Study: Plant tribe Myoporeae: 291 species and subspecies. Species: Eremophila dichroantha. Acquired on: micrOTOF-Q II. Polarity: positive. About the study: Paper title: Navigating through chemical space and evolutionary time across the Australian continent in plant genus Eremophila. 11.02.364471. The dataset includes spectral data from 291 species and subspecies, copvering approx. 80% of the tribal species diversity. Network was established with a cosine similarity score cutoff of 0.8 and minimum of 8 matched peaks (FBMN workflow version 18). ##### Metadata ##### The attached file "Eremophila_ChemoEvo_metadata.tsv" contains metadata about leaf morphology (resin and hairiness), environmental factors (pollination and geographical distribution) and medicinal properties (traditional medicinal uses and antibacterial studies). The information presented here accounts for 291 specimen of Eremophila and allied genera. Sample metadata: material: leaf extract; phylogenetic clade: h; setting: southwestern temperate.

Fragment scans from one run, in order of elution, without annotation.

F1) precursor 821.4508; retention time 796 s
113.095 17
201.127 14
297.174 48
298.186 14
309.169 31
315.193 28
333.206 29
375.219 100
376.218 25
393.223 54

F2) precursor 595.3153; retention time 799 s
137.059 51
163.073 8
175.070 7
177.056 100
178.057 19
201.163 19
203.176 8
241.194 18
365.247 22
366.251 12

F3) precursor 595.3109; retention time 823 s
123.118 5
137.059 14
145.025 8
163.074 5
177.054 100
178.057 11
179.076 4
201.162 8
241.193 6
365.247 11

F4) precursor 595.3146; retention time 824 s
123.115 5
137.059 19
149.130 3
163.075 3
177.054 100
178.055 10
201.167 7
203.177 3
241.206 3
365.246 12

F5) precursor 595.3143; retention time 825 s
137.060 14
163.074 4
177.054 100
178.057 8
179.068 4
201.162 7
203.178 4
241.195 5
365.248 11
366.248 4

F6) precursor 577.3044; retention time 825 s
137.059 31
145.028 8
177.054 100
178.058 16
199.148 9
201.079 7
201.167 15
241.190 13
365.243 15
365.316 6

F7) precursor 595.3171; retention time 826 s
137.059 16
145.031 4
149.132 3
163.076 3
177.054 100
178.057 11
201.165 5
203.181 3
241.193 5
365.258 6

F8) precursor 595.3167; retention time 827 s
137.059 15
145.027 3
149.132 3
177.054 100
178.058 12
179.066 3
201.165 3
241.194 4
365.247 10
366.249 4

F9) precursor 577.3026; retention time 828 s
131.055 5
137.061 28
145.023 6
147.048 11
163.074 8
177.054 100
178.060 10
179.072 5
241.194 8
365.242 12

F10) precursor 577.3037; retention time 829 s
137.057 21
145.029 10
147.119 5
149.135 6
177.053 100
178.140 5
201.158 5
201.199 5
203.187 8
365.241 18

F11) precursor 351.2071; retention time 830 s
81.067 5
105.070 4
121.112 6
145.029 18
163.144 4
177.055 100
178.059 14
195.066 4
259.188 5
260.200 6

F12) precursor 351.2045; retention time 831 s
67.054 3
79.053 2
81.068 2
83.085 5
117.031 4
145.028 14
177.054 100
178.058 19
194.063 2
261.213 2

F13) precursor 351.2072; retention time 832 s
81.067 3
83.089 4
115.064 3
117.034 5
135.114 3
145.025 19
177.055 100
178.062 11
195.064 5
261.217 4

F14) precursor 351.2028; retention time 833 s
81.067 4
83.085 3
93.071 3
95.085 4
109.101 3
145.029 18
177.055 100
178.059 12
179.057 6
195.064 6

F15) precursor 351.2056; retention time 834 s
93.067 3
107.088 3
117.034 7
133.111 3
145.030 25
146.046 4
177.054 100
178.059 14
195.064 3
261.215 3

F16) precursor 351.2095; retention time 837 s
69.071 2
81.069 1
83.084 5
97.099 2
145.028 18
146.029 2
177.055 100
178.057 12
195.060 2
261.275 1

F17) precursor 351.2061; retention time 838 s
69.069 1
83.084 2
89.037 1
117.032 3
145.028 22
145.097 1
146.035 2
149.059 2
177.055 100
178.056 13

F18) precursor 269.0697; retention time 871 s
77.038 50
103.055 59
119.087 53
167.030 53
226.060 100
254.055 42

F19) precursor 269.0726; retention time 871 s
91.058 38
94.071 41
167.036 42
226.079 100
254.057 42

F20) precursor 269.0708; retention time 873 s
93.069 37
105.031 22
167.034 56
226.061 100
254.065 62
255.057 20

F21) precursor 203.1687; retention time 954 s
67.055 35
81.069 49
91.054 49
93.070 65
95.086 51
105.070 100
107.086 65
109.100 64
119.085 58
147.116 43

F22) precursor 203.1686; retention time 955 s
67.053 60
91.054 52
93.070 63
95.085 88
105.069 100
107.085 61
109.100 55
119.084 64
133.101 55
147.117 86

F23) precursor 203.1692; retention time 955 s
81.070 46
91.055 45
93.070 50
95.085 54
105.070 100
107.085 45
109.100 43
119.085 61
133.100 48
147.118 76

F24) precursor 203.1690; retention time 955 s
81.069 39
91.054 46
93.069 34
95.086 34
105.070 100
107.086 35
109.101 30
119.086 53
133.100 41
147.116 51

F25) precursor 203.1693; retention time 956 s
67.055 22
81.069 36
91.054 42
93.069 28
95.085 31
105.070 100
107.085 25
119.085 47
133.102 31
147.116 63

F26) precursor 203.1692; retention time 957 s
67.054 20
81.069 27
91.054 33
93.069 25
95.085 30
105.070 100
107.085 19
119.085 45
133.100 36
147.117 51

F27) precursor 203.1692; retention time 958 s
67.054 21
81.069 34
91.054 42
93.070 22
95.085 25
105.070 100
109.101 22
119.085 55
133.101 39
147.117 56

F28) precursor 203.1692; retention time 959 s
67.054 20
79.053 21
81.069 30
91.054 49
93.069 25
95.085 28
105.070 100
119.086 44
133.101 42
147.117 48

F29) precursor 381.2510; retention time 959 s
83.082 20
123.041 55
149.060 47
163.073 42
167.034 36
335.251 31
345.245 72
346.256 22
363.248 100
364.259 18

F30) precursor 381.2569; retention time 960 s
83.084 27
123.044 64
149.059 28
163.075 45
167.034 46
177.053 22
345.240 60
346.241 32
363.249 100
364.258 23
